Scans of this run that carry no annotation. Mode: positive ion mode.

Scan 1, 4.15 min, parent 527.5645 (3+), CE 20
466.7390 (999), 145.0481 (527), 85.0277 (498), 628.7886 (450), 467.2399 (443), 127.0385 (440), 45.0344 (414), 409.2079 (404), 55.0167 (369), 70.0653 (356), 116.0686 (323), 629.2920 (323), 109.0274 (301), 299.0783 (291), 43.0177 (288), 709.8136 (275), 410.2161 (226), 212.0554 (223), 620.2858 (223), 56.0501 (217), 547.7675 (217), 262.0367 (194)

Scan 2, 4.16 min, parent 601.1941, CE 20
199.0703 (999), 245.0766 (849), 182.0809 (813), 420.1214 (671), 134.0440 (664), 227.0636 (592), 158.0436 (578), 402.1107 (542), 473.8827 (500), 40.0254 (485), 71.0849 (435), 384.0991 (428), 562.7524 (414), 263.0849 (393), 469.7034 (350), 287.0844 (335), 241.0770 (321), 259.0927 (314), 262.0324 (314), 102.0537 (307), 562.2761 (307), 221.1279 (293)

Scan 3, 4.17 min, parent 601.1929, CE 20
263.0888 (999), 102.0539 (567), 420.1243 (561), 134.0459 (555), 287.0833 (530), 288.0919 (493), 245.0734 (481), 73.0286 (389), 378.1128 (358), 85.0280 (327), 402.1155 (321), 123.0419 (308), 95.0476 (302), 229.0633 (302), 185.0931 (290), 331.1293 (290), 136.0746 (284), 443.2254 (271), 512.0314 (265), 228.0505 (240), 310.1113 (234), 468.9984 (228)

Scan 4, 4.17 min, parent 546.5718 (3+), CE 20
69.0330 (999), 186.0830 (740), 657.2973 (694), 522.2382 (635), 211.0009 (623), 266.0059 (540), 588.2787 (517), 630.7922 (517), 126.0538 (505), 477.7319 (505), 284.0196 (470), 355.1477 (470), 612.2631 (470), 157.1013 (458), 145.0476 (435), 355.0942 (435), 219.0737 (423), 96.6833 (411), 135.0293 (411), 510.2399 (411), 203.0807 (400), 409.0889 (400)

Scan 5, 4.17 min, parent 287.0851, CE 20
55.0287 (999), 54.0328 (931), 59.0495 (848), 244.0392 (794), 137.0260 (684), 240.0869 (616), 56.0485 (588), 200.9704 (588), 152.0538 (547), 226.0395 (534), 223.1080 (479), 114.1315 (465), 225.1691 (397), 47.0358 (383), 86.0586 (370), 181.0505 (342), 55.0810 (123), 83.9659 (123)

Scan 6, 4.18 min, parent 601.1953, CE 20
287.0883 (999), 263.0858 (621), 204.0826 (530), 420.1227 (348), 462.1591 (265), 129.1015 (261), 216.0369 (252), 136.0735 (248), 527.9006 (243), 130.0482 (226), 158.0464 (226), 102.0533 (213), 421.1233 (209), 404.1167 (200), 141.0153 (191), 241.0795 (187), 182.0567 (174), 343.1249 (174), 386.1751 (161), 116.0346 (152), 217.0803 (143), 245.0743 (130)

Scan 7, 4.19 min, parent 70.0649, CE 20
70.0648 (999), 59.5761 (450)

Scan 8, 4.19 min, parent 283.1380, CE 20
152.0550 (999), 45.0338 (739), 55.0525 (416), 110.0710 (349), 43.0538 (186), 156.0730 (179), 135.0327 (176), 86.0962 (170), 122.0695 (170), 55.0411 (166), 182.0785 (166), 57.0698 (163), 83.0852 (163), 93.0417 (157), 228.5191 (157), 255.0367 (157), 109.0268 (150), 223.0654 (150), 70.0653 (147), 280.1070 (147), 83.0494 (141), 125.0640 (138)

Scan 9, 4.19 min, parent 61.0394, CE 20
44.0121 (999), 53.6441 (152)

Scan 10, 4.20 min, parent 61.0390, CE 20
61.0066 (999)

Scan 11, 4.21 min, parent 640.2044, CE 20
203.0800 (999), 292.1018 (967), 157.0744 (496), 221.0920 (496), 175.0861 (448), 246.0932 (352), 475.0675 (352), 420.1207 (328), 147.0945 (320), 263.0862 (280), 274.0951 (280), 590.6830 (280), 366.1310 (264), 379.1642 (264), 195.0762 (256), 220.9911 (248), 215.1068 (240), 554.1943 (240), 547.0341 (232), 304.0828 (216), 421.1297 (192), 509.2174 (176)

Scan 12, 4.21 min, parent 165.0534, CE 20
91.0521 (999), 95.0718 (184), 109.8881 (184)

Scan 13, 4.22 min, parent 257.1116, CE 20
43.0535 (999), 45.0322 (741), 108.0425 (741), 240.1025 (545), 213.0672 (500), 86.0937 (484), 202.9980 (484), 169.0559 (394), 41.0388 (379), 163.1153 (136), 203.8703 (136)

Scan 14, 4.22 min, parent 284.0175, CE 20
152.0555 (999), 45.0326 (381), 110.0707 (307), 204.0625 (279), 110.0347 (242), 118.0469 (233), 221.1358 (217), 70.0656 (213), 220.1040 (213), 156.0753 (209), 135.0253 (205), 59.0482 (201), 58.0738 (192), 187.0341 (180), 198.0594 (176), 55.0530 (172), 57.0531 (164), 113.0707 (156), 216.0231 (156), 238.9996 (151), 89.0587 (139), 156.0576 (131)

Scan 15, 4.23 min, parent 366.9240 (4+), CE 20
121.0636 (999), 136.0741 (935), 70.0653 (871), 110.0363 (858), 216.0307 (858), 84.0432 (807), 43.0176 (756), 262.0324 (704), 300.1704 (679), 309.1539 (666), 429.2032 (653), 43.0534 (640), 44.0362 (640), 310.1198 (628), 107.0591 (589), 420.7549 (589), 108.0442 (538), 106.0506 (525), 578.2883 (512), 190.0531 (474), 218.0427 (461), 345.1310 (461)

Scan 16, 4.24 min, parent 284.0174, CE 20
152.0564 (999), 187.0338 (782), 43.0179 (465), 123.0789 (380), 243.0918 (364), 110.0344 (356), 134.0480 (356), 179.1002 (356), 50.0128 (333), 164.1162 (333), 204.0616 (333), 121.0620 (325), 122.0697 (325), 194.0917 (310), 200.6180 (310), 95.0607 (279), 216.9603 (279), 55.0551 (271), 135.0294 (271), 153.0595 (248), 42.0457 (232), 232.0722 (186)

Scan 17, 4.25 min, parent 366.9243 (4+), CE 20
429.6939 (999), 311.6473 (808), 521.7640 (786), 42.0407 (775), 70.0651 (763), 476.2294 (752), 235.0557 (674), 120.0563 (618), 60.0442 (606), 156.0635 (573), 70.0295 (550), 175.0927 (539), 43.0187 (528), 386.2034 (483), 110.0346 (460), 129.1018 (460), 248.0274 (460), 578.7940 (460), 68.0485 (449), 205.0725 (449), 399.6859 (449), 429.2127 (449)

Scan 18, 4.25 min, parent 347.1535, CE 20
86.0949 (999), 84.0425 (815), 185.0541 (749), 266.1151 (717), 41.0378 (652), 43.0187 (652), 58.0645 (630), 74.0244 (543), 45.0522 (532), 175.0867 (532), 129.0784 (500), 147.0775 (500), 96.0073 (489), 204.0614 (489), 147.9813 (478), 133.0600 (467), 144.0644 (467), 225.0649 (456), 145.0058 (423), 234.1068 (380), 284.1703 (380), 187.1052 (369)

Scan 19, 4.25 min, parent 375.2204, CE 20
219.9688 (999), 129.1013 (811), 242.0890 (811), 375.2198 (811), 142.0624 (681), 261.2010 (666), 147.1089 (637), 357.2082 (594), 289.1574 (550), 55.9348 (478), 247.9953 (362), 129.9173 (130), 334.9549 (130), 355.7726 (130)

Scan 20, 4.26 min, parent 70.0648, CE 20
43.0545 (999)

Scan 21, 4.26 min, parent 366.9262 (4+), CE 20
68.0482 (999), 56.0488 (896), 233.5736 (803), 400.1870 (598), 46.0721 (579), 235.0500 (570), 535.7626 (541), 192.0693 (523), 129.0978 (514), 240.0539 (495), 143.0833 (486), 43.0529 (476), 55.0521 (467), 57.0701 (467), 60.0806 (439), 344.1771 (439), 200.0333 (430), 57.0331 (420), 84.0796 (401), 53.0378 (383), 514.2206 (383), 200.0903 (373)

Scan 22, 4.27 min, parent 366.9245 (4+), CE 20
70.0648 (999), 123.0444 (919), 392.1840 (827), 55.0168 (804), 136.0770 (781), 400.6893 (700), 369.1837 (689), 129.1004 (643), 168.0623 (620), 391.1701 (620), 45.0325 (609), 70.0276 (586), 305.2075 (551), 429.2121 (539), 111.0743 (505), 189.0161 (482), 395.1588 (471), 85.0293 (448), 361.1823 (448), 40.9884 (436), 133.0491 (436), 175.1197 (436)

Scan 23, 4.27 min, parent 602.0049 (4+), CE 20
263.0851 (999), 420.1236 (692), 43.0185 (674), 136.0732 (556), 61.0266 (526), 158.0419 (502), 245.0760 (502), 694.3050 (485), 288.0858 (467), 640.9529 (443), 621.9390 (414), 640.6165 (390), 196.0938 (384), 134.0435 (378), 532.5878 (367), 166.0961 (319), 657.8055 (319), 688.2938 (319), 151.0384 (313), 537.8603 (313), 227.0620 (301), 666.6294 (301)

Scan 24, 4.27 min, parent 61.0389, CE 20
46.2278 (999)

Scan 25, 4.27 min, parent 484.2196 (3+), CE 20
45.0328 (999), 85.0279 (699), 393.0343 (637), 426.8416 (539), 177.1076 (530), 178.9675 (521), 119.0507 (513), 171.0873 (504), 175.0845 (495), 43.0318 (486), 57.0687 (451), 53.0368 (442), 113.0021 (345), 157.0577 (336), 423.1506 (327), 129.1030 (310), 583.2502 (300), 121.0621 (292), 145.0944 (283), 332.1186 (283), 141.0325 (248), 448.1463 (248)

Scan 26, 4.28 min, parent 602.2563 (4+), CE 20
600.2728 (999), 716.8475 (982), 45.0332 (933), 69.0332 (867), 640.2898 (759), 246.0785 (710), 134.0440 (669), 56.0500 (652), 287.0841 (644), 402.1111 (644), 694.9705 (627), 586.6088 (619), 694.6348 (619), 586.9295 (570), 561.4898 (537), 102.0537 (495), 182.0777 (495), 587.2719 (487), 165.0524 (454), 187.0694 (454), 227.0643 (454), 694.3073 (446)

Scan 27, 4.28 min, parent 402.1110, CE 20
61.0384 (999), 213.0762 (565), 182.0779 (535), 70.0275 (484), 174.0372 (484), 121.0642 (474), 219.1130 (444), 217.0692 (424), 221.0600 (394), 268.1101 (363), 292.0919 (343), 340.9963 (333), 210.1134 (323), 135.0891 (282), 309.9756 (282), 264.1324 (252), 314.1121 (252), 88.0380 (141), 201.9181 (91), 296.7597 (91)

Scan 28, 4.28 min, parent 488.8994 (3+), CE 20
490.4194 (999), 578.2913 (899), 570.2643 (787), 579.2936 (737), 488.8965 (637), 439.2338 (624), 482.8969 (624), 222.0883 (562), 110.0693 (549), 172.0880 (537), 260.1193 (537), 317.9960 (537), 130.1040 (500), 450.1953 (487), 264.1070 (475), 315.1771 (475), 410.0127 (462), 514.2178 (462), 166.0610 (450), 255.0227 (450), 360.2032 (437), 116.0702 (425)

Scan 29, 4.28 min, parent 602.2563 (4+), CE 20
85.0275 (999), 61.0287 (675), 420.1193 (675), 43.0183 (649), 158.0426 (636), 586.9273 (578), 163.0610 (545), 263.0873 (545), 145.0513 (525), 695.3138 (525), 561.4977 (448), 561.7466 (435), 86.0320 (428), 900.4083 (409), 199.0254 (396), 182.0825 (389), 708.6429 (389), 153.0635 (370), 147.0508 (363), 287.0839 (363), 640.6245 (357), 228.0841 (350)

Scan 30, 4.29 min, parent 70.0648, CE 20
70.0664 (999), 55.9344 (912)

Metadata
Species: Homo sapiens
Mass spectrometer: Bruker TIMS tof MS
Study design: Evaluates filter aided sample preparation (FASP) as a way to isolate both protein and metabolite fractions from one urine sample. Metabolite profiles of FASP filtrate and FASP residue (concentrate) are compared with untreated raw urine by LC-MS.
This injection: extract: FASP residue (concentrate); material: urine; chromatography: Reversed phase; Bruker Intensity Solo 1.8 C18-2 (2.1 × 100 mm 1.8 μm 90 Å)
Dataset: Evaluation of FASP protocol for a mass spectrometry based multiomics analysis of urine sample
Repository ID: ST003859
